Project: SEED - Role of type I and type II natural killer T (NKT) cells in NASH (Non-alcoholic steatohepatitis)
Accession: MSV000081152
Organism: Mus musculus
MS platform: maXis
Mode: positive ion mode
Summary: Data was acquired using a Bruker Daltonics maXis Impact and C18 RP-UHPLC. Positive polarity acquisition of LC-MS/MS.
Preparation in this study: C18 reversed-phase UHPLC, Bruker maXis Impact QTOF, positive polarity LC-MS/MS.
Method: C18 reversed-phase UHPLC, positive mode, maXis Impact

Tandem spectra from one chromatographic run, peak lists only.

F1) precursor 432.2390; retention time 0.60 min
86.098|10.6
147.114|13.3
170.049|18.2
188.058|23.6
206.069|20.6
224.080|29.3
301.144|33.7
319.154|100.0
320.159|18.3
337.164|25.2

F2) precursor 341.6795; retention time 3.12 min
86.097|28.6
110.071|100.0
159.077|6.3
221.103|8.5
249.098|6.4
252.109|8.4
253.094|8.0
267.108|6.8
306.119|10.8
324.131|12.0

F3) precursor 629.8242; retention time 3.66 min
86.097|22.7
199.071|16.6
216.097|17.9
226.082|42.8
244.092|100.0
294.145|12.8
311.171|16.2
339.166|13.0
357.177|25.9
561.273|27.3

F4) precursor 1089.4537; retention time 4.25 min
495.173|18.9
609.215|26.4
739.258|43.5
756.284|75.7
757.286|30.1
852.342|40.7
869.368|64.3
870.370|28.4
1000.408|28.4
1089.456|100.0

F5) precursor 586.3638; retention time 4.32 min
70.067|6.0
86.097|12.8
199.180|29.1
200.183|4.5
227.175|45.1
228.178|5.7
229.154|4.7
247.111|100.0
248.114|14.1
360.193|4.5

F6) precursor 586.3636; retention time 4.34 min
86.097|15.2
120.082|5.1
199.180|34.9
200.183|5.2
227.175|40.2
228.178|7.4
229.154|6.4
242.149|5.7
247.111|100.0
248.114|13.4

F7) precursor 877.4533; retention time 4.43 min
86.098|8.2
229.151|10.2
252.134|11.2
279.133|100.0
280.135|17.1
323.206|23.7
351.201|42.8
629.330|73.3
630.331|27.6
647.307|8.9

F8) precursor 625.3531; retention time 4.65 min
86.098|2.4
120.081|7.8
219.149|4.8
247.143|2.4
475.992|2.4
477.990|4.9
540.005|10.4
558.018|4.4
622.029|100.0
623.031|23.1

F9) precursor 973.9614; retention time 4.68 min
86.097|66.4
217.137|61.9
245.131|69.4
245.186|97.7
376.227|49.2
458.189|46.1
729.309|100.0
729.810|73.2
785.855|65.7
786.353|54.6

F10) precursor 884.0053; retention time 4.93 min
86.097|58.2
231.170|99.0
233.165|94.9
261.159|98.1
703.380|100.0
703.879|81.1
712.386|92.4
712.888|92.4
760.421|48.0
818.962|43.4

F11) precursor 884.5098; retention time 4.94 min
86.098|60.8
120.081|37.9
231.170|87.7
233.164|88.3
261.159|100.0
668.869|32.9
703.382|73.2
703.881|56.6
712.384|77.3
712.884|57.1

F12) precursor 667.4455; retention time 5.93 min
335.188|6.3
353.199|100.0
354.203|20.6
355.204|2.7
371.210|43.3
372.213|8.4

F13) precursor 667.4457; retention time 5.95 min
335.189|6.2
353.200|100.0
354.203|19.5
355.205|3.3
371.210|44.0
372.214|9.1

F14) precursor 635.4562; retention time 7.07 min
319.196|4.0
337.205|100.0
338.208|21.6
339.212|2.3
355.215|86.0
356.219|17.2
357.220|2.5
373.226|2.4
635.455|5.9

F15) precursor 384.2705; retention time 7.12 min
131.001|21.8
149.013|10.9
161.107|7.8
170.113|13.2
198.128|17.3
319.193|21.3
337.205|100.0
338.207|26.1
355.215|40.7
356.219|9.3

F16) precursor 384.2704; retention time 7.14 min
112.999|5.5
131.002|11.6
170.114|5.4
198.127|15.5
319.195|23.0
321.207|9.8
337.204|100.0
338.207|22.5
355.216|41.3
356.216|10.7

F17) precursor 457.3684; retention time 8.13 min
107.087|12.2
119.087|10.9
133.102|14.3
189.163|26.1
191.179|62.9
192.181|11.9
203.178|100.0
204.182|22.6
217.194|10.8
249.181|13.9

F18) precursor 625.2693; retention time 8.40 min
477.990|3.8
521.256|2.8
538.257|7.2
540.008|11.2
558.018|5.3
565.245|5.2
566.246|4.1
622.030|100.0
623.033|24.5
625.265|14.0

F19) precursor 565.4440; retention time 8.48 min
293.207|13.3
294.213|3.0
295.224|10.4
296.227|1.3
563.265|0.5
563.347|0.5
563.431|1.0
565.444|100.0

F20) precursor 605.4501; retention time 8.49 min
325.211|100.0
326.214|18.0
327.218|2.8
341.197|2.4
559.235|2.9
591.260|3.4
603.405|5.7

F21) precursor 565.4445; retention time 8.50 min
293.208|15.6
294.213|2.2
295.224|11.1
296.226|2.9
545.317|1.0
562.497|1.0
563.380|1.3
563.428|4.5
563.496|0.5
565.445|100.0

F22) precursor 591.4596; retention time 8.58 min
293.208|13.7
294.214|2.8
321.238|12.8
322.242|2.5
460.224|0.8
505.225|0.6
533.255|6.7
534.256|2.6
589.431|0.7
591.460|100.0

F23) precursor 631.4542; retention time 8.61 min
293.209|4.5
319.224|9.9
321.241|2.6
333.205|11.2
335.218|32.8
336.225|7.1
361.235|17.1
362.241|5.6
629.434|5.7
631.456|100.0

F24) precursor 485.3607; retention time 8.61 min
483.372|11.3
485.361|100.0

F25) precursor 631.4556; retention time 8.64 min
279.236|3.9
293.208|5.9
319.224|14.8
333.204|14.5
335.218|25.3
336.223|6.1
337.229|4.0
361.235|25.4
629.435|6.9
631.455|100.0

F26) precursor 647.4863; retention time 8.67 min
333.240|15.0
334.243|3.8
337.234|100.0
338.237|21.7
339.242|2.3
647.485|47.3

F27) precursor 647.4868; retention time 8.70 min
333.240|16.8
334.244|4.6
337.234|100.0
338.238|21.6
647.487|36.3

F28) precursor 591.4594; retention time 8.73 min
279.231|20.8
293.209|8.8
295.224|57.7
296.227|8.3
319.224|100.0
320.229|23.4
321.236|6.5
533.254|10.2
589.445|74.3
591.461|76.2

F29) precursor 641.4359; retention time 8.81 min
341.206|26.6
343.219|24.2
535.270|10.3
552.270|18.4
579.266|12.7
580.268|6.9
595.291|6.8
639.284|28.7
639.453|16.4
641.435|100.0

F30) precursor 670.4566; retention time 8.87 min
117.093|4.4
447.222|2.9
670.458|100.0

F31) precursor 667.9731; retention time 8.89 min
233.175|74.2
389.248|88.7
664.453|70.9
665.490|69.3
666.421|100.0

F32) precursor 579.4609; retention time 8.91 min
87.045|2.2
95.089|2.4
279.228|2.8
295.226|12.6
307.225|17.5
308.227|3.5
519.262|1.9
559.472|1.8
577.432|1.9
579.458|100.0

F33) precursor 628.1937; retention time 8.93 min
223.063|55.1
225.043|21.1
281.051|19.9
285.009|28.4
299.060|40.6
355.069|100.0
356.070|37.0
357.068|16.9
359.028|18.9
371.101|26.2

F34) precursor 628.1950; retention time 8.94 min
223.063|59.5
225.043|21.1
281.050|18.0
285.010|34.8
299.061|38.2
355.070|100.0
356.070|34.9
357.068|16.2
359.028|20.3
371.100|21.9

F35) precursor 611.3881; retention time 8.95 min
87.045|10.8
223.063|10.2
279.232|9.2
285.007|6.9
355.071|16.7
356.070|7.0
608.297|14.7
608.485|6.7
609.304|11.6
611.389|100.0

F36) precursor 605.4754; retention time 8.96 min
87.045|1.0
307.224|17.8
308.228|3.9
321.240|9.2
322.243|2.9
547.268|0.6
548.270|0.8
603.424|1.3
605.476|100.0

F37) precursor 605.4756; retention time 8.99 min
307.224|18.2
308.227|3.5
309.229|0.5
321.240|9.8
322.246|2.0
547.279|1.4
548.271|0.7
603.415|2.8
605.475|100.0

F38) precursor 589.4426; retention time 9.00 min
145.087|3.4
176.990|3.0
279.232|2.5
327.338|2.8
337.234|6.7
443.254|4.0
587.328|4.2
587.409|7.1
587.550|8.5
589.444|100.0

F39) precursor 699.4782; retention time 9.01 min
117.093|3.6
175.131|4.0
244.167|1.7
355.066|2.1
389.253|2.6
447.296|2.6
679.453|2.4
697.479|1.7
699.476|100.0

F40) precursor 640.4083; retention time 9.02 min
87.044|8.9
203.127|2.2
341.196|2.2
591.376|2.3
617.402|6.4
617.903|4.4
618.404|2.3
640.410|100.0

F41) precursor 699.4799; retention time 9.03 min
117.092|3.4
175.131|2.6
233.171|2.7
299.061|2.4
313.199|2.0
447.291|2.1
563.381|2.7
621.413|2.9
699.479|100.0

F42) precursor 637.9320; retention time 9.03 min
87.046|100.0
88.046|19.7
359.208|20.5
617.412|70.9
635.147|35.4

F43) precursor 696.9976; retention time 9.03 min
117.091|100.0
175.134|79.2
233.174|70.1
447.292|72.9
693.414|57.6
694.465|54.9
695.419|54.2

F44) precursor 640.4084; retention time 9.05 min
87.046|8.4
88.049|2.6
417.250|2.7
588.389|2.9
617.399|4.9
617.913|3.2
618.406|4.5
637.392|3.1
638.416|3.9
640.411|100.0

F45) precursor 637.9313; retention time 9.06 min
87.045|100.0
157.123|39.8
203.128|37.8
475.278|39.8
617.406|90.0
617.907|79.6
635.155|55.2
635.403|38.8
635.441|45.8

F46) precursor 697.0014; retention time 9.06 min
117.091|100.0

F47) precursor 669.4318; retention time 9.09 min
87.045|9.3
203.126|3.2
261.163|1.8
333.242|2.5
361.235|4.1
417.249|1.7
475.281|1.8
646.431|5.3
646.930|2.7
669.430|100.0

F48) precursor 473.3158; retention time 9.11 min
249.068|19.5
258.183|5.3
305.128|46.7
306.129|7.4
361.191|100.0
362.196|17.8
417.250|15.1
418.257|9.2
471.332|36.6
473.315|10.0

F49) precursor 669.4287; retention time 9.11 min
81.032|1.8
87.044|8.5
261.169|2.1
341.192|2.0
591.374|2.9
599.435|2.0
646.434|3.3
646.931|7.0
647.427|2.3
669.429|100.0

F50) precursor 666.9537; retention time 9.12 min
87.045|100.0
88.048|15.8
145.085|16.6
203.129|22.4
261.167|13.9
475.289|19.8
646.418|26.6
646.944|21.0
663.453|28.0
664.470|14.6

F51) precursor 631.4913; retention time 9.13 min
223.061|3.2
299.061|2.5
321.239|47.2
322.242|11.7
333.240|100.0
334.243|23.2
335.248|2.6
355.068|5.0
631.492|39.9

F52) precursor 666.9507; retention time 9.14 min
87.045|100.0
361.232|16.1
646.432|45.0
646.932|23.5
663.437|21.1
664.451|22.4

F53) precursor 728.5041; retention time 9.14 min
175.132|4.9
389.248|2.6
447.295|2.6
725.152|9.5
725.501|24.1
725.829|20.8
726.170|12.6
726.505|9.1
726.845|3.2
728.498|100.0

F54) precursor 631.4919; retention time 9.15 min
299.060|4.6
321.240|50.8
322.244|10.0
333.239|100.0
334.242|16.3
355.070|3.3
356.074|4.5
575.329|5.8
629.483|3.2
631.489|33.6

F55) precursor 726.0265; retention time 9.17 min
87.044|57.0
99.082|55.1
117.092|100.0
157.108|49.5
175.134|90.6
186.126|54.2
389.252|58.4
467.311|60.7
505.333|57.5
563.375|44.9

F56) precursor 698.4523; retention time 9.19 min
87.045|10.7
223.064|10.7
281.051|8.1
299.063|15.3
355.069|40.8
356.069|6.5
359.029|12.8
371.099|9.1
429.089|8.8
698.453|100.0

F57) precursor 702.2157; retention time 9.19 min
223.063|40.3
299.062|34.6
355.069|94.7
356.070|31.1
359.026|34.6
371.102|20.6
698.455|41.7
698.955|100.0
699.460|70.1
699.963|23.0

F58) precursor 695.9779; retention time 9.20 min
87.045|100.0
200.124|12.2
203.126|18.4
533.336|11.8
675.456|23.4
675.954|39.4
693.475|13.3

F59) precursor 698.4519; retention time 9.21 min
87.044|7.9
223.064|10.5
285.008|4.6
299.062|8.9
341.022|5.3
355.069|20.1
359.029|5.7
371.099|6.8
429.085|5.5
698.453|100.0

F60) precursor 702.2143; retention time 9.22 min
223.063|28.1
299.061|26.1
355.069|70.0
356.070|23.6
359.027|23.8
429.087|20.7
698.452|39.8
698.955|100.0
699.456|48.8
699.955|20.9
